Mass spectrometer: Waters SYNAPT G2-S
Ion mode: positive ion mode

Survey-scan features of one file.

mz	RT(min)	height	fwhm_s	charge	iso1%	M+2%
463.310	19.59	2.9e2	4	-	-	-
346.306	19.59	2.5e2	4	-	-	-
688.523	19.59	2.3e2	11	-	-	-
420.968	19.63	2.5e2	4	-	-	-
564.334	19.64	3.6e2	3	-	-	-
549.337	19.64	2.3e2	3	-	-	-
425.072	19.64	2.9e2	2	-	-	-
382.291	19.64	3.7e2	2	-	-	-
170.129	19.66	4.0e2	2	-	-	-
317.197	19.66	2.6e2	5	-	-	-
473.333	19.66	3.4e2	3	-	-	-
223.064	19.66	3.0e2	2	-	-	-
351.057	19.66	2.9e2	3	-	-	-
329.252	19.67	2.9e2	4	-	-	-
336.346	19.67	2.5e2	8	-	-	-
374.259	19.67	3.4e2	2	-	-	-
452.321	19.67	3.1e2	11	-	-	-
503.329	19.67	2.8e2	1	-	-	-
633.383	19.67	2.6e2	2	-	-	-
305.303	19.67	3.3e2	5	-	-	-
550.319	19.67	3.2e2	2	-	-	-
559.382	19.68	2.6e2	4	-	-	-
336.231	19.68	2.3e2	2	-	-	-
528.885	19.68	2.3e2	3	-	-	-
790.114	19.69	3.1e2	2	-	-	-
564.337	19.69	2.3e2	2	-	-	-
373.257	19.70	2.7e2	4	-	-	-
503.319	19.70	3.3e2	1	-	-	-
633.390	19.70	4.4e2	3	-	-	-
382.296	19.71	4.0e2	3	-	-	-
550.314	19.71	4.5e2	2	-	-	-
474.329	19.72	2.7e2	4	-	-	-
408.220	19.72	2.3e2	2	-	-	-
507.326	19.72	4.5e2	1	-	-	-
279.095	19.72	4.1e2	1	-	-	-
422.513	19.72	2.8e2	3	-	-	-
479.264	19.73	2.6e2	2	-	-	-
646.540	19.73	2.4e2	4	-	-	-
466.319	19.73	4.1e2	2	2	64	-
317.199	19.73	3.7e2	3	-	-	-
452.314	19.73	2.9e2	3	-	-	-
488.356	19.73	3.3e2	2	-	-	-
404.538	19.73	2.4e2	4	-	-	-
828.052	19.74	3.7e2	10	1	79	-
544.306	19.74	3.2e2	3	-	-	-
426.075	19.74	3.2e2	4	-	-	-
812.094	19.74	2.6e2	2	-	-	-
787.604	19.74	2.5e2	1	-	-	-
404.041	19.74	4.1e2	2	-	-	-
374.257	19.74	2.7e2	4	-	-	-
270.316	19.74	3.0e2	1	-	-	-
452.321	19.75	3.6e2	1	-	-	-
382.290	19.75	2.9e2	7	-	-	-
281.049	19.75	2.4e2	2	-	-	-
792.099	19.75	2.5e2	4	-	-	-
329.250	19.75	2.5e2	5	-	-	-
854.147	19.76	4.0e2	3	-	-	-
828.060	19.76	2.8e2	5	-	-	-
261.128	19.76	2.8e2	5	-	-	-
809.074	19.76	2.7e2	1	-	-	-
326.248	19.76	2.3e2	2	-	-	-
472.325	19.77	2.4e2	2	-	-	-
434.235	19.77	4.0e2	3	-	-	-
353.354	19.77	3.3e2	11	-	-	-
812.084	19.78	3.8e2	5	-	-	-
240.233	19.78	3.3e2	11	-	-	-
798.084	19.78	3.0e2	5	-	-	-
258.277	19.78	2.8e2	3	-	-	-
771.128	19.78	2.7e2	9	-	-	-
337.354	19.78	2.4e2	4	-	-	-
551.388	19.78	4.4e2	1	-	-	-
428.039	19.78	3.7e2	3	-	-	-
600.468	19.78	2.6e2	19	-	-	-
529.384	19.78	2.4e2	4	-	-	-
369.288	19.78	2.4e2	3	-	-	-
367.927	19.78	3.3e2	4	3	61	-
395.763	19.79	4.5e2	12	2	49	-
807.082	19.79	3.2e2	3	-	-	-
332.228	19.79	2.8e2	9	-	-	-
468.123	19.79	2.8e2	2	-	-	-
422.513	19.80	2.5e2	3	-	-	-
499.299	19.80	4.1e2	2	-	-	-
829.102	19.80	2.9e2	4	-	-	-
544.381	19.81	3.3e2	4	-	-	-
474.328	19.81	3.2e2	4	-	-	-
451.318	19.81	3.1e2	6	-	-	-
435.253	19.81	2.6e2	4	-	-	-
351.059	19.81	2.3e2	6	-	-	-
281.053	19.82	4.5e2	2	-	-	-
791.115	19.82	4.2e2	4	-	-	-
472.328	19.82	2.8e2	3	-	-	-
381.803	19.82	2.7e2	4	-	-	-
556.444	19.82	3.1e2	3	-	-	-
476.280	19.82	3.5e2	2	-	-	-
809.080	19.82	2.8e2	7	-	-	-
808.077	19.82	2.7e2	6	-	-	-
310.333	19.82	2.4e2	3	-	-	-
452.821	19.83	2.4e2	5	-	-	-
840.092	19.83	2.3e2	5	-	-	-
435.237	19.83	2.6e2	4	-	-	-
488.354	19.87	2.7e2	3	-	-	-
170.129	19.88	4.2e2	5	-	-	-
588.380	19.88	4.2e2	6	-	-	-
373.258	19.88	3.2e2	7	2	50	-
279.091	19.88	3.1e2	5	-	-	-
874.124	19.89	4.2e2	6	-	-	-
410.287	19.89	4.0e2	2	2	58	-
296.195	19.89	3.3e2	7	-	-	-
337.359	19.89	3.2e2	3	-	-	-
890.097	19.89	2.6e2	6	-	-	-
426.079	19.89	3.2e2	2	-	-	-
434.234	19.89	3.2e2	1	-	-	-
450.813	19.89	2.7e2	1	-	-	-
223.066	19.89	2.5e2	2	-	-	-
507.323	19.89	4.6e2	13	-	-	-
832.109	19.89	4.6e2	2	-	-	-
231.252	19.89	2.5e2	3	-	-	-
489.281	19.90	2.5e2	1	-	-	-
466.783	19.90	2.3e2	3	-	-	-
551.891	19.90	3.7e2	3	-	-	-
428.037	19.90	3.3e2	2	-	-	-
444.352	19.90	2.5e2	7	-	-	-
468.128	19.90	2.4e2	2	-	-	-
407.218	19.90	3.3e2	2	-	-	-
848.090	19.90	2.9e2	1	1	63	-
829.115	19.90	2.5e2	5	2	69	-
310.332	19.90	2.4e2	4	-	-	-
475.250	19.91	4.1e2	1	-	-	-
445.551	19.91	4.0e2	1	-	-	-
544.307	19.91	3.3e2	6	-	-	-
353.352	19.91	2.3e2	3	-	-	-
472.322	19.91	2.8e2	4	-	-	-
562.318	19.91	2.5e2	3	-	-	-
139.123	19.91	2.4e2	3	-	-	-
645.536	19.91	4.7e2	5	1	36	-
519.317	19.91	3.2e2	2	-	-	-
474.324	19.91	2.9e2	4	-	-	-
833.116	19.92	3.1e2	2	-	-	-
890.097	19.92	2.9e2	2	-	-	-
471.315	19.92	2.4e2	2	-	-	-
353.354	19.92	2.6e2	12	-	-	-
476.278	19.93	2.8e2	2	-	-	-
482.372	19.93	2.5e2	3	-	-	-
485.278	19.94	2.5e2	6	-	-	-
434.236	19.94	4.1e2	2	-	-	-
449.229	19.94	2.9e2	3	-	-	-
158.998	19.95	4.5e2	3	-	-	-
874.130	19.95	4.0e2	5	-	-	-
453.176	19.95	2.6e2	7	-	-	-
431.194	19.95	4.4e2	6	-	-	-
466.316	19.95	3.8e2	2	-	-	-
451.321	19.95	3.1e2	8	-	-	-
588.384	19.95	3.4e2	4	-	-	-
474.328	19.95	3.3e2	8	-	-	-
833.127	19.95	3.1e2	3	-	-	-
829.112	19.95	3.0e2	2	2	62	-
870.059	19.95	2.6e2	5	-	-	-
424.548	19.96	4.2e2	2	-	-	-
388.255	19.96	3.4e2	4	2	50	-
808.102	19.96	2.4e2	8	-	-	-
791.111	19.97	2.3e2	11	-	-	-
371.105	19.98	4.2e2	4	-	-	-
410.294	19.98	3.4e2	3	-	-	-
551.389	19.99	4.7e2	7	-	-	-
336.347	19.99	3.5e2	17	-	-	-
59.061	19.99	3.2e2	10	-	-	-
408.221	19.99	2.5e2	5	-	-	-
387.323	19.99	3.7e2	4	-	-	-
348.329	19.99	2.6e2	5	-	-	-
812.084	19.99	2.3e2	3	-	-	-
450.344	20.00	2.9e2	1	-	-	-
519.322	20.01	4.1e2	5	-	-	-
853.160	20.01	3.5e2	3	-	-	-
329.253	20.01	3.4e2	1	-	-	-
502.287	20.01	2.3e2	3	-	-	-
372.757	20.01	3.5e2	3	-	-	-
500.283	20.01	3.4e2	4	-	-	-
549.332	20.01	2.6e2	5	-	-	-
426.078	20.02	2.8e2	3	-	-	-
119.087	20.02	2.3e2	6	-	-	-
588.385	20.05	3.6e2	4	1	44	-
564.333	20.05	3.3e2	7	-	-	-
870.071	20.06	2.7e2	5	-	-	-
550.319	20.06	3.1e2	8	-	-	-
393.309	20.06	2.6e2	2	-	-	-
449.233	20.06	2.3e2	4	-	-	-
544.310	20.06	4.1e2	2	-	-	-
645.535	20.07	3.4e2	10	-	-	-
600.472	20.07	2.9e2	5	-	-	-
512.418	20.07	2.6e2	15	-	-	-
457.304	20.10	2.7e2	3	-	-	-
551.890	20.11	3.1e2	4	-	-	-
812.144	20.11	3.6e2	8	-	-	-
450.350	20.11	2.7e2	3	-	-	-
563.347	20.11	2.3e2	3	-	-	-
279.095	20.11	3.7e2	3	-	-	-
395.765	20.12	3.1e2	7	-	-	-
434.251	20.12	2.6e2	1	-	-	-
136.063	20.12	2.7e2	4	-	-	-
488.356	20.12	2.6e2	7	-	-	-
